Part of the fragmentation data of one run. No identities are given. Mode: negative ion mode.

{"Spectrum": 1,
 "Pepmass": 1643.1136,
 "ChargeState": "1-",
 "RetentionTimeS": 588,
 "mz_array": [885.5505,283.2642,241.0116,303.2329,152.9951,581.3109,419.2576,223.0006,297.0379,259.2439,302.1884,259.0222,712.6811,599.3220,315.0466,120.5026,1190.6725,197.2838],
 "intensity_array": [1.00,0.95,0.51,0.45,0.20,0.16,0.15,0.12,0.07,0.06,0.06,0.05,0.03,0.03,0.03,0.02,0.02,0.02]}

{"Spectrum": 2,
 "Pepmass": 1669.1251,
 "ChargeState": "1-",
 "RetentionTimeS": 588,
 "mz_array": [283.2642,885.5515,241.0116,303.2332,152.9949,886.5569,284.2682,419.2561,223.0011,581.3115,887.5575,304.2364,259.2435,242.0151,259.0236,315.0489,297.0374,420.2641,911.5552,339.8546,373.1164,252.7985,205.1979],
 "intensity_array": [1.00,0.66,0.58,0.44,0.28,0.24,0.18,0.16,0.14,0.13,0.10,0.10,0.05,0.05,0.05,0.04,0.04,0.04,0.04,0.03,0.03,0.02,0.02]}

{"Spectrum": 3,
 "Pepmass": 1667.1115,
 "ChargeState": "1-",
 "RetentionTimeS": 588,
 "mz_array": [283.2643,885.5496,241.0116,303.2324,152.9952,419.2555,581.3085,223.0009,259.2433,297.0382,599.3228,601.2853,259.0226,712.8079,1346.2523,359.8843,614.9774,340.5971,392.3635,315.0503,200.8914,151.1274,196.2897],
 "intensity_array": [1.00,0.99,0.57,0.46,0.22,0.17,0.14,0.14,0.07,0.06,0.05,0.05,0.05,0.04,0.04,0.03,0.03,0.03,0.03,0.03,0.03,0.03,0.03]}

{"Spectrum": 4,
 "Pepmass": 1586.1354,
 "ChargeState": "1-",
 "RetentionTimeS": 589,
 "mz_array": [279.2328,255.2328,281.2485,742.5447,768.5518,303.2311,280.2367,168.0423,256.2366,304.2363,224.0693],
 "intensity_array": [1.00,0.23,0.23,0.10,0.10,0.05,0.04,0.04,0.04,0.03,0.03]}

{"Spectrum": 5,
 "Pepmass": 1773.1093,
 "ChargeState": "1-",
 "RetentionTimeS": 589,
 "mz_array": [283.2642,885.5508,241.0116,303.2331,886.5522,152.9950,223.0009,284.2678,419.2569,581.3076,304.2372,259.0218,297.0388,259.2437,582.3132,599.3214,242.0150,315.0488,205.1962],
 "intensity_array": [1.00,0.70,0.66,0.51,0.45,0.24,0.16,0.16,0.15,0.11,0.07,0.06,0.06,0.05,0.04,0.03,0.03,0.02,0.02]}

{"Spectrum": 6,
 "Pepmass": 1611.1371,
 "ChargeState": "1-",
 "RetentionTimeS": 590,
 "mz_array": [279.2326,303.2330,281.2488,255.2332,280.2365,304.2364,793.5601,742.5381,792.5569,282.2526,256.2362,168.0423,743.5345,224.0699,255.2618,506.3239,798.4650,232.0422],
 "intensity_array": [1.00,0.69,0.50,0.43,0.19,0.16,0.09,0.09,0.08,0.08,0.07,0.07,0.06,0.05,0.05,0.04,0.03,0.03]}

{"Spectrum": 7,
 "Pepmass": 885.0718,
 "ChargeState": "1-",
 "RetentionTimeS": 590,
 "mz_array": [283.2641,241.0111,303.2323,78.9580,152.9953,96.9683,223.0003,742.4310],
 "intensity_array": [1.00,0.87,0.61,0.43,0.35,0.16,0.13,0.12]}

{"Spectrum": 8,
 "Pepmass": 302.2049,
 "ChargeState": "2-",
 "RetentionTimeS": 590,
 "mz_array": [217.1505,257.0212,256.0256,60.9984,140.0301,181.6372,98.0243],
 "intensity_array": [1.00,0.76,0.57,0.54,0.39,0.37,0.33]}

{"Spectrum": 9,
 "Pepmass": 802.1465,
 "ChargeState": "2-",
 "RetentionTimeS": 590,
 "mz_array": [279.2330,255.2329,742.5417,168.0425,480.3047,224.0692,255.2623],
 "intensity_array": [1.00,0.34,0.11,0.04,0.03,0.03,0.02]}

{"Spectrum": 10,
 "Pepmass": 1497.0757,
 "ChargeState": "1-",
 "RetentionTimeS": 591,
 "mz_array": [303.2331,255.2330,304.2363,256.2364,140.0110,738.5087,259.2429,739.5106,452.2807,196.0375,217.1491,260.2469,205.1957,453.2830],
 "intensity_array": [1.00,0.75,0.26,0.14,0.10,0.09,0.09,0.08,0.07,0.06,0.03,0.03,0.02,0.02]}

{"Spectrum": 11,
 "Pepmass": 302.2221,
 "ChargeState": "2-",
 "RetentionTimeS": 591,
 "mz_array": [217.1308,257.0212,256.0259,60.9944,217.1638,71.6004,63.9095,149.9157,98.2686,261.1292,126.9496,91.0147,60.7060],
 "intensity_array": [1.00,0.98,0.89,0.67,0.65,0.59,0.50,0.49,0.47,0.47,0.44,0.43,0.42]}

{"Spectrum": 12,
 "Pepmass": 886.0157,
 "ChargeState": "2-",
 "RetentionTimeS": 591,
 "mz_array": [283.2643,241.0116,78.9580,303.2330,152.9949,223.0014,419.2607,96.9684,259.0247,259.2428,76.3126,711.2423,594.8513,183.9970,453.3787,169.9680,127.0852,98.7517],
 "intensity_array": [1.00,0.72,0.54,0.50,0.31,0.18,0.11,0.10,0.10,0.10,0.08,0.08,0.07,0.07,0.07,0.07,0.06,0.06]}

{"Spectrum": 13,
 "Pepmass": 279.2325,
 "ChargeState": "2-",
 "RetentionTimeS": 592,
 "mz_array": [279.2329,217.5280,261.2236],
 "intensity_array": [1.00,0.01,0.01]}

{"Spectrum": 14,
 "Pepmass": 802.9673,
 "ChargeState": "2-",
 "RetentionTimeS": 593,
 "mz_array": [279.2329,255.2331,302.1855,61.0023,712.5698,168.0428,302.0107,793.3043,349.6672,223.3352,409.3977,207.0924,245.4635,57.0270],
 "intensity_array": [1.00,0.44,0.13,0.09,0.07,0.07,0.06,0.06,0.05,0.05,0.05,0.04,0.04,0.04]}

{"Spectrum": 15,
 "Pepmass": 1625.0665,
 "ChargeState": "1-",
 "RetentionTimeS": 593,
 "mz_array": [885.5491,283.2639,241.0116,303.2332,152.9953,581.3134,419.2588,223.0018,218.8293,297.0389,259.2426,315.0509,511.4061,386.6149,175.0643,156.9727,190.8919,135.0568],
 "intensity_array": [1.00,1.00,0.59,0.50,0.24,0.15,0.15,0.14,0.07,0.07,0.05,0.04,0.04,0.04,0.04,0.04,0.04,0.03]}

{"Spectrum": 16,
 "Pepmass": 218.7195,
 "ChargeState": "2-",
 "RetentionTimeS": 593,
 "mz_array": [60.9953,198.9804,198.9989,78.2558,134.6013,234.4665,73.6325,176.7032,142.3153,54.9963,105.8168],
 "intensity_array": [1.00,0.99,0.92,0.48,0.44,0.43,0.43,0.41,0.41,0.39,0.39]}

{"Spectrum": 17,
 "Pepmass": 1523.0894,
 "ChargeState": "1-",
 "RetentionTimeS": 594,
 "mz_array": [303.2331,281.2486,255.2327,304.2361,140.0110,282.2532,196.0375,259.2444,764.5184,329.2483,256.2355,765.5287,478.2944,452.2800,205.1962,739.5096,339.4111,196.7351],
 "intensity_array": [1.00,0.52,0.27,0.24,0.09,0.08,0.08,0.08,0.07,0.07,0.06,0.06,0.05,0.04,0.03,0.03,0.02,0.02]}

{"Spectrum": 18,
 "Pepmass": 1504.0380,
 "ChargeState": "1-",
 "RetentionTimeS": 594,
 "mz_array": [303.2328,255.2329,281.2487,259.2429,764.5278,738.5061,196.0374,140.0107,329.2490,452.2809,478.2940,205.1963],
 "intensity_array": [1.00,0.36,0.35,0.08,0.07,0.06,0.06,0.06,0.03,0.03,0.03,0.02]}

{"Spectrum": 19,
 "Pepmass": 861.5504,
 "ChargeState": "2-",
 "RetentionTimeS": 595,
 "mz_array": [861.5516,283.2645,279.2331,241.0119,152.9949,581.3090,223.0008,419.2574,259.0228,297.0375,415.2344,315.0480,577.2841,281.2482,255.2323,434.0252,890.2953,251.1405,307.2661],
 "intensity_array": [1.00,0.96,0.95,0.50,0.21,0.16,0.13,0.13,0.08,0.05,0.03,0.03,0.03,0.03,0.03,0.02,0.02,0.02,0.02]}

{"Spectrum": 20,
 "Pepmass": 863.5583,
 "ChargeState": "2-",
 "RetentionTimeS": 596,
 "mz_array": [863.5507,435.0229,284.2692,279.2336,283.2654,302.1895,280.2357,241.0129,580.0474,188.3663,650.0492,711.3154],
 "intensity_array": [1.00,0.46,0.41,0.40,0.39,0.38,0.34,0.26,0.19,0.16,0.15,0.14]}

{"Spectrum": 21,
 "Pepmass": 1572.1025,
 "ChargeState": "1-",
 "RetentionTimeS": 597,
 "mz_array": [303.2329,281.2488,764.5209,255.2328,259.2440,140.0109,478.2916,283.2641,196.0372,329.2477,152.9947,304.2375],
 "intensity_array": [1.00,0.62,0.12,0.11,0.07,0.07,0.06,0.04,0.04,0.04,0.03,0.02]}

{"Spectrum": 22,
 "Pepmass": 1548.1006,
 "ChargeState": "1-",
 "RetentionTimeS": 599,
 "mz_array": [303.2328,281.2487,255.2335,764.5228,259.2430,140.0105,478.2939,196.0373,218.5680,304.2367,329.2497,279.2323,205.1957,256.2358],
 "intensity_array": [1.00,0.56,0.15,0.12,0.09,0.07,0.05,0.04,0.04,0.04,0.03,0.02,0.02,0.02]}

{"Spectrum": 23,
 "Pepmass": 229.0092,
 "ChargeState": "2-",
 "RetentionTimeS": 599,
 "mz_array": [229.0091,230.0122],
 "intensity_array": [1.00,0.02]}

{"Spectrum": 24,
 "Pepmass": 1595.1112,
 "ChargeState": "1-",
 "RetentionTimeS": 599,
 "mz_array": [283.2642,152.9949,284.2677,419.2568,303.2328,723.5001,724.4982,437.2667,420.2602,304.2361,438.2697,810.5313,811.5281,302.1817,712.3088],
 "intensity_array": [1.00,0.44,0.24,0.22,0.16,0.14,0.11,0.09,0.07,0.04,0.02,0.02,0.02,0.02,0.02]}

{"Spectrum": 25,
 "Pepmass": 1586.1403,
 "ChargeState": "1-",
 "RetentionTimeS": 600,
 "mz_array": [279.2329,305.2486,255.2329,742.5389,768.5544,480.3104,224.0684,281.2491,168.0421,255.2025,303.2323,152.9947,606.6464,283.2654,263.1966,521.7570],
 "intensity_array": [1.00,0.71,0.69,0.20,0.17,0.06,0.05,0.05,0.04,0.03,0.03,0.03,0.02,0.02,0.02,0.02]}

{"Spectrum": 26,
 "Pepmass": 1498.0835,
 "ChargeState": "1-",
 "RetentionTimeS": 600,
 "mz_array": [279.2328,255.2329,714.5107,303.2322,452.2773,140.0108,196.0370,281.2487,304.2351,256.2365],
 "intensity_array": [1.00,0.38,0.09,0.04,0.04,0.04,0.03,0.03,0.02,0.02]}

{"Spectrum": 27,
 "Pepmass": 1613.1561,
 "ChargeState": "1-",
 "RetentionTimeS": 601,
 "mz_array": [305.2487,255.2329,306.2523,768.5556,769.5598,256.2368,279.2329,281.2490,480.3098,224.0690,168.0427],
 "intensity_array": [1.00,0.44,0.24,0.15,0.11,0.09,0.07,0.05,0.05,0.05,0.04]}

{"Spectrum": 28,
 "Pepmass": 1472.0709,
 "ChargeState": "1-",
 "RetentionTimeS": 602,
 "mz_array": [279.2329,255.2329,714.5092,452.2798,140.0107,196.0377],
 "intensity_array": [1.00,0.39,0.10,0.03,0.03,0.03]}

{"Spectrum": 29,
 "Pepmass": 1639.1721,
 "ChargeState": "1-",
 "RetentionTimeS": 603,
 "mz_array": [305.2486,255.2332,281.2487,306.2516,279.2331,795.5727,768.5521,282.2527,794.5733,256.2365,769.5596,168.0428,712.6831,224.0695,307.2611,392.1816,592.2563,259.0436,480.3065],
 "intensity_array": [1.00,0.28,0.26,0.24,0.08,0.08,0.08,0.07,0.07,0.07,0.07,0.04,0.03,0.03,0.03,0.03,0.02,0.02,0.02]}

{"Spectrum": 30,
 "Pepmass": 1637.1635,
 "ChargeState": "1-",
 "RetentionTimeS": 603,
 "mz_array": [305.2483,255.2328,329.2479,303.2348,709.4510,306.2512,281.2492,769.5486,279.2318,792.5406,1378.7283,256.2361,512.8627,142.6303,285.2570,130.3620,113.8239],
 "intensity_array": [1.00,0.74,0.27,0.17,0.16,0.15,0.13,0.13,0.13,0.12,0.11,0.11,0.10,0.10,0.10,0.09,0.08]}

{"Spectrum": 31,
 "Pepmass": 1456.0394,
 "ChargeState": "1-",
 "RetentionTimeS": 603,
 "mz_array": [279.2328,281.2485,255.2332,740.5273,714.5088,196.0386,140.0111,303.2343,452.2764],
 "intensity_array": [1.00,0.21,0.20,0.05,0.04,0.03,0.03,0.02,0.02]}

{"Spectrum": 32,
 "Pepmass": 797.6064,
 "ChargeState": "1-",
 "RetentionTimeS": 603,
 "mz_array": [288.2927,241.2167,60.9912,283.2632,306.2528,303.2313,60.9943,651.1932,369.1989],
 "intensity_array": [1.00,0.40,0.09,0.08,0.07,0.07,0.07,0.05,0.05]}

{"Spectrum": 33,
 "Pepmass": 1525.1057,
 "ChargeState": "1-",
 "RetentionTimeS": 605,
 "mz_array": [279.2335,281.2491,280.2366,255.2323,282.2526,140.0107,741.5262,196.0373,740.5291,478.2942],
 "intensity_array": [1.00,0.32,0.24,0.08,0.06,0.04,0.04,0.03,0.03,0.02]}

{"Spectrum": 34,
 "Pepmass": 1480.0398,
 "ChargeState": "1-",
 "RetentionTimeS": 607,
 "mz_array": [279.2335,255.2333,303.2340,281.2478,301.2177,283.2643,280.2375,140.0114,302.1931,714.5084,764.5179,703.0125,196.0392,484.7658,144.0703],
 "intensity_array": [1.00,0.34,0.29,0.21,0.14,0.11,0.11,0.07,0.06,0.05,0.04,0.04,0.04,0.03,0.03]}

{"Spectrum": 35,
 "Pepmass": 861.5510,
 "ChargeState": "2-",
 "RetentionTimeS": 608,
 "mz_array": [861.5538,279.2332,283.2645,241.0114,419.2556,152.9947,434.0268,223.0010,581.3111,703.1528,171.4796,686.6503,176.4958,415.2242,472.7339,177.0013],
 "intensity_array": [1.00,0.91,0.91,0.56,0.20,0.19,0.14,0.12,0.09,0.07,0.07,0.07,0.07,0.06,0.06,0.06]}

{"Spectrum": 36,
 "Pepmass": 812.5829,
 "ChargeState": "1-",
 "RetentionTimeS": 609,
 "mz_array": [152.9949,284.2677,303.2336,283.2641,78.9579,285.2707,60.9922,420.2570,304.2340,305.2380,192.9095,154.9995,101.1018,703.4814,113.9722,271.1394,151.0332,70.0476,89.9136,100.1220],
 "intensity_array": [1.00,0.83,0.81,0.75,0.66,0.34,0.24,0.12,0.12,0.11,0.11,0.10,0.10,0.10,0.10,0.09,0.09,0.09,0.09,0.08]}

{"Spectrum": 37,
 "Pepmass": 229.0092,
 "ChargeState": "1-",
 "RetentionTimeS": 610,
 "mz_array": [229.0094],
 "intensity_array": [1.00]}

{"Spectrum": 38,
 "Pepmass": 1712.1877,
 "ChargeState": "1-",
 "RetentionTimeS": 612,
 "mz_array": [283.2679,327.2331,818.5718,508.3418,168.0427,224.0694,229.1962,302.1895,490.3288],
 "intensity_array": [1.00,0.86,0.46,0.13,0.07,0.07,0.05,0.03,0.02]}

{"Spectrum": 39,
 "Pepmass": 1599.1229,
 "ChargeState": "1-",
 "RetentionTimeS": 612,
 "mz_array": [255.2329,329.2484,283.2638,301.2175,764.5206,285.2590,330.2508,303.2340,281.2478,256.2374,140.0108,196.0371,765.5245,452.2787,257.2273,304.2353,284.2677,713.3906,231.2113,480.3109,1253.3960,203.1814,1082.1395,125.3842,328.4313,475.1459,128.8984,719.2462,118.1473,129.1870],
 "intensity_array": [1.00,0.82,0.45,0.42,0.25,0.24,0.22,0.20,0.18,0.16,0.16,0.14,0.13,0.13,0.09,0.08,0.08,0.07,0.06,0.04,0.04,0.04,0.04,0.04,0.04,0.04,0.04,0.04,0.04,0.03]}

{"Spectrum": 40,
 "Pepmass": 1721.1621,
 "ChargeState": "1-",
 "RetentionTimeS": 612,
 "mz_array": [283.2643,887.5667,305.2485,241.0117,152.9953,223.0012,419.2555,581.3096,297.0378,259.0233,713.4534,303.2331,886.5455,740.9164,603.2935,256.8996,346.2924,393.5537,146.3989,315.0452,863.1525,1057.0527,437.7975,192.0013,567.0312],
 "intensity_array": [1.00,0.91,0.64,0.56,0.18,0.17,0.12,0.10,0.05,0.05,0.04,0.04,0.03,0.03,0.03,0.03,0.03,0.03,0.03,0.03,0.03,0.03,0.03,0.02,0.02]}

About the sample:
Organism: Mus musculus
Acquired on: Thermo Q Exactive HF-X Orbitrap
Strain: C57BL/6J
Genotype: p53 K316P mutant
Material: liver
Method: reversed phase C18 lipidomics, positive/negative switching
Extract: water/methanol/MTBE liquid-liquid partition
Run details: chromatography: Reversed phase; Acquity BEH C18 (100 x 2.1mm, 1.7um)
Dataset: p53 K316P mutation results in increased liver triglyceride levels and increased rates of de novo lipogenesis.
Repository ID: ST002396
